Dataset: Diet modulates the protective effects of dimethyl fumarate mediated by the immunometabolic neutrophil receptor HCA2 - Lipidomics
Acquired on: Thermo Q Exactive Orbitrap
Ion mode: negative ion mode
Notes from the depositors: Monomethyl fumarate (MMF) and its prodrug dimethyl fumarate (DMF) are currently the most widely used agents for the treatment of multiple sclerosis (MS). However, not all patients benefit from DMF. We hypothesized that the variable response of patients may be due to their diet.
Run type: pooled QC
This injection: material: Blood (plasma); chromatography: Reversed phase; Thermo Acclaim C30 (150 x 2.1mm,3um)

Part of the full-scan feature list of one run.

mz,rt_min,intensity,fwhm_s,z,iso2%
656.884,1.19,1.3e5,4,-,-
1794.002,1.20,3.3e5,6,1,-
1177.640,1.20,2.8e5,6,1,-
1838.028,1.20,2.4e5,6,1,-
1597.833,1.20,2.2e5,9,1,-
1509.782,1.20,2.1e5,6,-,-
1553.808,1.20,2.1e5,6,-,-
520.908,1.20,2.1e5,7,-,-
1641.860,1.20,2.1e5,5,1,-
588.896,1.20,1.8e5,6,-,-
1685.886,1.20,1.8e5,5,1,-
1729.912,1.20,1.6e5,6,1,-
1773.939,1.20,1.4e5,6,-,-
1133.615,1.20,1.2e5,14,1,-
534.924,1.20,7.9e4,6,-,-
1089.589,1.20,7.4e4,14,-,-
510.880,1.24,3.2e5,6,-,-
568.838,1.24,3.0e5,9,-,-
578.867,1.24,2.6e5,9,-,-
594.841,1.24,2.3e5,6,-,-
570.835,1.24,2.0e5,6,-,-
652.800,1.24,1.8e5,5,-,-
1465.758,1.24,1.6e5,9,-,-
1665.826,1.24,1.4e5,9,-,-
1533.749,1.24,1.3e5,9,1,-
442.892,1.24,1.2e5,6,-,-
536.882,1.24,1.2e5,10,-,-
1489.724,1.24,1.2e5,8,1,74
1709.854,1.24,1.1e5,9,1,69
646.855,1.24,1.1e5,7,-,-
1621.800,1.24,1.1e5,8,1,79
654.798,1.24,1.1e5,8,-,-
1499.753,1.24,1.1e5,8,-,-
1587.806,1.24,1.0e5,10,-,-
452.921,1.24,9.2e4,6,-,-
596.840,1.24,7.4e4,9,-,-
1655.799,1.24,7.4e4,8,-,-
1783.973,1.24,7.1e4,10,-,-
1719.883,1.24,6.5e4,8,-,-
466.937,1.24,6.1e4,6,-,-
500.851,1.26,3.2e5,8,-,-
1475.793,1.26,3.1e5,10,1,55
1431.768,1.26,3.0e5,10,1,60
1519.819,1.26,3.0e5,10,1,59
584.812,1.26,2.8e5,8,-,-
508.793,1.26,2.7e5,8,-,-
516.825,1.26,2.7e5,8,-,-
1563.845,1.26,2.7e5,13,1,61
1387.741,1.26,2.7e5,10,1,61
576.781,1.26,2.6e5,8,-,-
1343.715,1.26,2.6e5,10,1,60
558.809,1.26,2.5e5,8,-,-
492.819,1.26,2.4e5,8,-,-
526.854,1.26,2.3e5,8,-,-
634.739,1.26,2.2e5,8,-,-
1299.689,1.26,2.2e5,10,1,61
518.822,1.26,2.1e5,8,-,-
1607.871,1.26,2.1e5,10,1,71
502.848,1.26,2.1e5,8,-,-
586.810,1.26,1.9e5,8,-,-
1211.638,1.26,1.3e5,10,1,62
1577.774,1.26,1.2e5,8,1,-
1543.780,1.26,1.0e5,10,-,-
514.867,1.26,1.0e5,7,-,-
1739.950,1.26,9.9e4,10,1,72
1445.701,1.26,9.8e4,9,1,79
524.896,1.26,9.6e4,6,-,-
528.851,1.26,9.5e4,6,-,-
1167.611,1.26,9.3e4,10,-,-
359.118,1.26,9.0e4,9,-,-
1401.672,1.26,9.0e4,8,-,-
582.854,1.26,8.9e4,5,-,-
610.815,1.26,8.6e4,5,-,-
1455.729,1.26,8.3e4,10,-,-
608.857,1.26,8.2e4,6,-,-
306.919,1.26,7.9e4,16,-,-
456.908,1.26,7.6e4,5,-,-
540.869,1.26,7.5e4,5,-,-
1785.978,1.26,6.8e4,8,-,-
411.122,1.26,6.6e4,14,-,-
1651.899,1.29,2.0e5,10,1,70
1255.663,1.29,1.7e5,10,1,48
1695.922,1.29,1.5e5,10,1,69
333.007,1.29,1.1e5,13,-,-
544.878,1.29,9.9e4,10,-,-
349.002,1.29,9.0e4,11,-,-
364.023,1.29,8.8e4,8,-,-
1457.730,1.29,7.2e4,8,-,-
1403.671,1.29,7.1e4,8,-,-
374.052,1.29,5.5e4,8,-,-
321.043,1.33,1.6e5,13,-,-
572.243,1.37,3.2e5,12,1,38
398.101,1.37,3.1e5,11,1,-
277.073,1.37,2.6e5,8,-,-
395.096,1.37,2.0e5,15,-,-
428.111,1.37,1.8e5,11,-,-
450.119,1.37,7.4e4,11,-,-
698.911,1.37,4.5e4,12,-,-
582.272,1.42,2.2e5,15,1,-
352.997,1.42,1.4e5,12,-,-
393.254,1.42,1.3e5,11,-,-
281.139,1.42,1.0e5,11,-,-
354.994,1.42,8.6e4,10,-,-
356.992,1.42,6.1e4,10,-,-
1265.981,1.42,5.1e4,10,-,-
496.274,1.46,1.5e5,15,1,-
347.003,1.46,8.1e4,24,-,-
361.202,1.46,7.1e4,10,-,-
334.126,1.46,6.2e4,8,-,-
279.127,1.46,5.2e4,10,-,-
369.005,1.46,3.4e4,16,-,-
439.247,1.51,1.5e5,11,1,-
449.276,1.51,1.2e5,14,1,-
344.004,1.51,9.7e4,8,-,-
353.010,1.51,5.9e4,20,-,-
359.190,1.51,5.4e4,11,-,-
329.031,1.54,2.0e5,19,-,-
331.192,1.56,6.7e4,7,-,-
403.270,1.56,4.3e4,12,-,-
345.207,1.56,3.8e4,10,-,-
315.127,1.56,3.7e4,7,-,-
329.234,1.58,3.9e5,13,1,-
291.084,1.58,1.7e5,19,-,-
453.286,1.58,6.5e4,9,1,-
556.326,1.58,5.2e4,10,-,-
357.030,1.58,4.7e4,30,-,-
335.048,1.58,4.4e4,20,-,-
401.255,1.58,3.1e4,8,-,-
267.160,1.61,2.0e5,12,1,-
309.041,1.61,6.4e4,10,-,-
351.012,1.61,5.6e4,26,-,-
419.079,1.61,4.8e4,9,-,-
367.021,1.61,3.9e4,8,-,-
418.943,1.61,3.2e4,9,-,-
300.005,1.63,2.4e5,46,-,-
497.168,1.63,9.2e4,13,1,-
405.265,1.63,9.2e4,12,1,-
365.024,1.63,7.7e4,10,-,-
696.017,1.63,4.0e4,15,-,-
395.244,1.66,1.3e5,10,1,-
311.223,1.66,3.4e4,29,-,-
342.000,1.68,2.3e5,43,1,-
313.066,1.68,5.0e4,20,-,-
688.999,1.71,8.0e4,28,-,-
313.239,1.71,5.6e4,23,-,-
501.323,1.71,4.4e4,13,1,-
431.221,1.71,4.0e4,10,-,-
491.338,1.71,3.7e4,10,1,-
438.214,1.71,3.1e4,10,-,-
419.000,1.71,2.9e4,23,-,-
710.980,1.73,1.2e5,38,1,-
344.004,1.73,8.5e4,21,-,-
257.176,1.73,3.5e4,8,-,-
778.968,1.73,3.5e4,46,-,-
761.356,1.73,3.0e4,13,-,-
267.114,1.75,6.8e4,8,1,-
366.985,1.75,4.5e4,53,-,-
420.218,1.77,6.7e4,12,-,-
349.238,1.77,3.6e4,10,-,-
583.257,1.77,3.4e4,14,-,-
424.248,1.80,1.0e5,11,1,-
772.954,1.87,4.7e4,41,-,-
295.192,1.93,3.6e4,11,1,-
277.181,1.93,3.1e4,10,1,-
403.066,1.93,3.0e4,11,-,-
283.192,1.96,5.3e4,11,1,-
350.126,1.96,4.5e4,10,-,-
297.153,2.03,1.3e5,12,1,4
377.270,2.05,8.5e4,11,1,-
547.958,2.05,5.2e4,47,-,-
485.069,2.09,6.2e4,12,1,14
541.941,2.12,3.2e4,43,-,-
586.316,2.18,2.4e5,12,1,6
309.174,2.18,2.0e5,9,1,-
526.294,2.18,1.2e5,11,1,-
315.254,2.18,7.2e4,11,1,-
379.156,2.26,3.0e4,14,-,-
502.294,2.30,2.9e5,10,1,4
648.275,2.30,8.2e4,9,1,-
630.303,2.30,5.6e4,12,1,-
580.287,2.32,1.4e5,10,1,-
311.223,2.32,5.9e4,10,1,-
716.262,2.32,5.0e4,10,1,-
698.291,2.32,3.8e4,9,-,-
474.263,2.32,3.6e4,10,-,-
391.285,2.34,2.8e5,12,1,-
687.277,2.34,4.6e4,11,-,-
353.200,2.37,1.4e5,12,1,-
595.289,2.39,2.6e5,11,1,-
455.317,2.39,7.8e4,11,1,-
606.302,2.43,2.2e5,13,-,-
748.305,2.43,1.6e5,9,-,-
429.300,2.43,9.1e4,8,-,-
742.280,2.43,7.5e4,7,-,-
680.318,2.45,3.8e5,11,1,-
327.232,2.45,2.3e5,11,1,-
1105.647,2.45,1.5e5,8,1,-
911.326,2.45,1.2e5,5,-,-
674.289,2.45,1.1e5,13,-,-
397.226,2.45,1.0e5,11,-,-
